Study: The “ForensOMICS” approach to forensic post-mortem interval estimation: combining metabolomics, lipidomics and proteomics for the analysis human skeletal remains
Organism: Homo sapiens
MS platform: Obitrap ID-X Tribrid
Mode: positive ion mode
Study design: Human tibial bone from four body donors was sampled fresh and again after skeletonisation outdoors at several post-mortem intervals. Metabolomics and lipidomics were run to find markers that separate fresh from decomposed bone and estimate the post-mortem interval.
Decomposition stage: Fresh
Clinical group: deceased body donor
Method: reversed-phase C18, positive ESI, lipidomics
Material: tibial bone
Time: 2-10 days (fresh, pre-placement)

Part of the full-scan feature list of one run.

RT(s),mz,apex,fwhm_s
230,818.586,3.2e5,14
231,728.588,1.2e6,7
231,977.726,4.0e5,8
231,817.578,3.1e5,12
232,671.485,1.4e6,12
232,443.335,8.2e5,10
232,487.361,8.0e5,10
232,551.392,8.0e5,8
232,1003.742,7.1e5,7
232,819.595,6.7e5,6
232,820.598,5.9e5,13
232,429.319,5.5e5,5
232,399.308,5.2e5,8
232,673.498,5.1e5,16
232,473.345,4.9e5,10
232,733.548,4.0e5,10
232,861.604,3.9e5,12
232,1019.736,3.8e5,7
232,455.371,3.7e5,5
232,367.337,8.6e5,7
232,663.463,3.8e5,9
232,561.397,3.4e5,10
233,840.654,8.4e5,11
233,814.639,5.4e5,10
233,433.389,4.2e5,9
233,647.486,3.6e5,9
233,810.608,3.5e5,9
234,845.610,6.6e5,7
234,669.470,6.5e5,7
234,796.614,5.8e5,5
234,664.515,4.4e5,10
234,661.465,4.4e5,6
234,994.752,3.5e5,11
234,689.523,5.0e5,6
234,842.668,4.3e5,6
234,772.548,3.7e5,6
234,823.657,3.7e5,3
235,684.563,1.1e6,5
235,692.546,7.3e5,7
235,656.509,6.5e5,12
235,838.638,4.7e5,16
235,450.416,3.9e5,9
235,670.561,3.7e5,7
235,754.619,3.7e5,6
235,866.670,3.4e5,17
235,812.623,3.3e5,16
235,463.379,3.1e5,5
235,884.679,3.1e5,7
235,868.686,5.9e5,7
235,408.280,3.5e5,6
235,882.665,3.5e5,13
238,519.378,4.4e5,6
238,684.540,1.3e6,9
238,696.576,1.1e6,8
238,518.376,5.7e5,5
241,489.313,7.6e5,6
241,682.526,5.6e5,17
241,441.355,3.6e5,6
241,506.339,3.6e5,5
241,534.370,2.0e6,6
242,640.536,1.1e6,5
243,508.457,6.2e5,10
244,711.560,6.1e5,13
244,705.012,3.8e5,17
245,793.064,3.8e5,4
247,710.556,1.4e6,13
247,813.572,1.2e6,9
247,752.588,8.4e5,5
247,510.436,8.1e5,5
247,834.613,8.0e5,14
247,422.385,7.1e5,15
247,584.473,6.5e5,10
247,466.410,6.5e5,14
247,948.718,5.9e5,11
247,645.497,5.7e5,10
247,628.499,5.1e5,11
247,878.639,5.1e5,3
247,964.713,4.5e5,8
247,1168.849,4.4e5,10
247,554.462,4.3e5,10
247,1124.823,4.2e5,10
247,504.361,4.1e5,4
247,672.526,4.1e5,10
247,463.379,3.7e5,5
247,800.560,3.5e5,7
247,1096.792,3.5e5,5
247,788.609,3.1e5,7
247,1037.773,3.9e5,5
249,596.509,1.0e6,5
249,566.499,4.6e5,10
249,647.512,3.4e5,6
255,776.232,1.3e6,6
255,804.263,8.4e5,5
255,673.528,4.5e5,10
255,642.529,3.5e5,20
257,596.223,3.5e5,6
257,552.483,5.7e5,6
259,708.562,3.8e5,6
261,583.075,3.5e5,3
261,495.351,4.1e5,9
261,624.541,3.6e5,9
263,542.431,1.6e6,7
263,640.514,5.8e5,10
266,669.549,6.1e5,19
266,508.457,5.3e5,6
266,880.113,4.8e5,10
266,612.163,3.1e5,6
267,492.405,7.9e5,19
267,422.384,7.0e5,8
267,510.436,6.5e5,6
267,554.462,4.6e5,4
267,364.342,4.2e5,34
267,470.420,4.0e5,4
268,447.347,7.8e5,18
268,859.604,6.8e5,11
268,378.358,6.7e5,48
268,670.560,5.4e5,8
272,668.545,1.1e6,20
272,696.576,1.0e6,21
274,666.530,1.8e6,13
274,697.580,4.9e5,21
274,664.536,3.7e5,5
274,674.503,3.3e5,22
275,592.419,4.1e5,49
279,1153.719,4.2e5,8
282,483.376,3.5e5,54
282,478.389,4.1e5,13
282,554.462,3.3e5,5
283,661.527,5.1e5,8
284,694.561,1.8e6,18
284,652.549,4.9e5,15
284,624.519,3.7e5,8
286,673.497,7.7e5,16
286,719.569,7.4e5,11
286,629.473,7.1e5,3
286,741.552,4.4e5,3
286,979.762,3.9e5,8
286,445.368,3.3e5,6
286,433.332,3.2e5,11
287,856.648,3.9e5,8
289,616.500,5.4e5,9
289,866.097,3.6e5,2
289,1010.746,3.3e5,7
289,640.514,3.2e5,6
289,487.361,1.4e6,3
289,631.492,1.3e6,6
289,843.591,1.2e6,4
289,443.335,1.2e6,3
289,531.387,1.1e6,3
289,995.757,1.1e6,6
289,733.556,1.0e6,5
289,992.740,9.8e5,5
289,817.579,9.7e5,3
289,839.642,9.6e5,7
289,812.623,9.5e5,7
289,575.413,9.3e5,3
289,619.439,9.1e5,3
289,651.538,8.3e5,8
289,810.608,7.8e5,7
289,728.602,7.8e5,6
289,517.371,7.7e5,3
289,473.345,7.7e5,3
289,627.459,7.5e5,4
289,841.578,7.2e5,4
289,663.464,7.1e5,3
289,613.482,6.7e5,6
289,399.308,6.3e5,3
289,978.758,6.2e5,8
289,429.319,6.2e5,3
289,976.742,6.1e5,8
289,1008.736,5.9e5,4
289,707.491,5.9e5,3
289,561.397,5.4e5,5
289,920.684,5.3e5,5
289,717.554,5.2e5,6
289,965.710,5.2e5,5
289,859.598,5.2e5,3
289,876.658,5.2e5,5
289,815.564,4.8e5,7
289,605.477,4.8e5,6
289,968.738,4.8e5,6
289,973.695,4.7e5,4
289,837.626,4.7e5,5
289,894.664,4.6e5,3
289,983.715,4.5e5,4
289,1037.771,4.4e5,5
289,800.566,4.4e5,4
289,827.662,4.4e5,5
289,880.649,4.3e5,2
289,861.605,4.0e5,4
289,901.627,4.0e5,5
289,849.642,3.9e5,6
289,850.641,3.8e5,8
289,648.520,3.8e5,6
289,985.731,3.7e5,4
289,848.627,3.7e5,3
289,898.696,3.7e5,5
289,998.698,3.7e5,3
289,1141.820,3.7e5,6
289,852.654,3.6e5,9
289,1013.689,3.6e5,3
289,1015.700,3.5e5,3
289,960.745,3.5e5,5
289,990.722,3.5e5,5
289,739.536,3.4e5,3
289,997.771,3.4e5,6
289,975.727,3.4e5,8
289,1041.724,3.2e5,6
289,589.392,3.2e5,4
289,795.616,3.2e5,3
289,952.742,3.2e5,5
289,896.680,3.2e5,9
290,981.698,4.5e5,4
291,615.496,1.8e6,8
291,994.753,1.7e6,7
291,838.638,1.7e6,7
291,836.623,1.2e6,5
291,1022.784,1.1e6,5
291,857.599,1.1e6,4
291,866.669,1.0e6,6
291,864.655,1.0e6,5
291,840.652,9.9e5,5
291,999.709,9.8e5,4
291,1080.797,8.1e5,4
291,1124.823,7.9e5,4
291,1036.769,7.8e5,5
291,996.766,7.6e5,4
291,601.471,7.3e5,4
291,993.744,7.0e5,8
291,756.634,6.9e5,11
291,879.611,6.6e5,4
291,1052.764,6.6e5,4
291,902.126,6.5e5,2
291,1168.849,6.5e5,5
291,974.727,6.1e5,8
291,814.576,6.0e5,4
291,878.639,6.0e5,4
291,997.694,5.8e5,3
291,632.496,5.7e5,6
291,964.711,5.6e5,10
291,672.525,5.6e5,4
291,520.436,5.3e5,5
291,492.405,5.1e5,5
291,950.726,5.0e5,6
291,794.613,4.9e5,8
291,772.618,4.9e5,4
291,923.636,4.8e5,2
291,1096.791,4.6e5,4
291,1009.739,4.4e5,5
291,734.560,4.1e5,4
291,1002.757,4.1e5,12
291,1020.768,4.0e5,2
291,989.687,4.0e5,3
291,826.639,3.9e5,6
291,718.558,3.8e5,5
291,970.753,3.8e5,5
291,884.680,3.8e5,6
291,636.780,3.8e5,4
291,977.745,3.7e5,9
291,1140.818,3.6e5,12
291,562.401,3.6e5,4
291,980.772,3.5e5,5
291,1011.751,3.4e5,3
291,804.566,3.4e5,8
291,702.500,3.3e5,5
291,957.698,3.2e5,3
291,969.742,3.2e5,6
291,1004.772,3.2e5,13
291,660.516,3.1e5,4
291,708.491,3.1e5,8
294,531.387,3.6e5,3
294,443.337,3.2e5,2
297,463.379,9.7e5,7
297,485.360,5.8e5,7
300,712.571,3.5e5,8
300,467.414,3.3e5,7
302,717.554,3.9e5,8
302,578.413,4.0e5,4
303,653.474,4.3e5,8
303,598.488,3.3e5,9
304,631.493,4.8e5,9
312,690.495,8.6e5,5
312,844.084,6.0e5,3
312,539.050,5.9e5,3
312,749.038,5.9e5,4
312,901.625,5.6e5,4
312,550.419,4.8e5,6
312,880.613,4.7e5,2
312,793.064,3.4e5,8
312,539.718,3.3e5,5
312,423.388,3.1e5,5
313,850.249,1.6e6,5
313,878.280,1.4e6,3
313,851.250,1.4e6,5
313,601.941,1.3e6,8
313,835.585,1.3e6,6
313,466.410,1.2e6,3
313,732.546,1.2e6,9
313,452.395,1.1e6,8
313,510.436,1.0e6,5
313,800.058,9.9e5,5
313,378.358,9.5e5,18
313,408.369,9.2e5,6
313,776.573,8.1e5,19
313,822.644,6.9e5,8
313,480.390,6.4e5,3
313,824.658,6.4e5,3
313,554.462,5.9e5,5
313,580.429,5.8e5,5
313,1124.822,5.7e5,6
313,716.551,5.6e5,6
313,964.712,4.9e5,8
313,658.474,4.9e5,3
313,436.364,4.8e5,5
313,558.416,4.4e5,4
313,553.725,4.3e5,19
313,980.772,4.2e5,12
313,1096.792,4.1e5,6
313,466.374,3.9e5,6
313,1006.788,3.9e5,5
313,760.578,3.8e5,5
313,1169.852,3.8e5,5
313,921.689,3.6e5,3
313,714.587,3.6e5,6
313,837.089,3.5e5,3
313,946.152,3.5e5,6
313,622.440,3.3e5,7
313,1140.817,3.2e5,5
313,612.760,3.2e5,5
313,761.546,3.1e5,5
314,492.363,4.1e5,3
314,470.351,4.0e5,8
317,697.525,8.7e5,6
317,670.242,4.8e5,6
320,642.530,1.6e6,9
320,647.485,1.3e6,6
320,703.539,1.2e6,2
320,834.613,1.2e6,3
320,1036.769,1.1e6,2
320,1124.821,9.4e5,2
320,1080.796,9.2e5,2
320,1168.847,8.8e5,2
320,978.758,8.5e5,3
320,747.566,7.8e5,3
320,1008.737,7.5e5,2
320,672.525,7.4e5,3
320,878.639,7.1e5,3
320,964.711,6.9e5,2
320,1140.816,5.6e5,2
320,771.051,5.5e5,6
320,832.634,5.4e5,6
320,788.609,5.3e5,2
320,554.462,5.1e5,2
320,823.647,4.7e5,11
320,760.540,4.7e5,3
320,849.663,4.5e5,14
320,507.404,4.2e5,6
320,877.663,4.1e5,2
320,663.458,3.9e5,7
320,827.598,3.9e5,3
320,1097.794,3.9e5,2
320,945.650,3.9e5,3
320,585.476,3.7e5,2
320,902.627,3.7e5,5
320,664.462,3.7e5,15
320,887.609,3.6e5,6
320,612.761,3.5e5,4
320,487.361,3.4e5,4
320,492.364,3.3e5,5
320,851.678,3.2e5,11
320,619.439,3.2e5,6
320,626.535,3.1e5,19
320,531.387,3.1e5,5
320,820.630,3.4e5,14
322,643.533,5.4e5,12
322,427.379,4.4e5,7
323,472.436,8.1e5,6
323,848.660,7.0e5,14
323,444.405,5.0e5,6
325,723.541,5.6e5,6
325,850.674,4.8e5,14
327,533.420,5.7e5,10
331,654.566,1.9e6,6
331,591.498,8.2e5,7
331,429.373,7.2e5,4
331,631.490,4.7e5,9
331,686.182,3.1e5,13
335,504.441,5.1e5,7
335,493.389,3.4e5,9
335,906.753,3.2e5,3
336,657.506,1.5e6,6
336,453.334,6.6e5,6
336,492.405,3.3e5,6
338,626.215,3.9e5,5
338,519.043,5.4e5,3
338,583.410,3.3e5,5
339,607.493,6.6e5,6
339,629.471,5.4e5,9
339,568.400,5.2e5,4
339,812.623,3.3e5,17
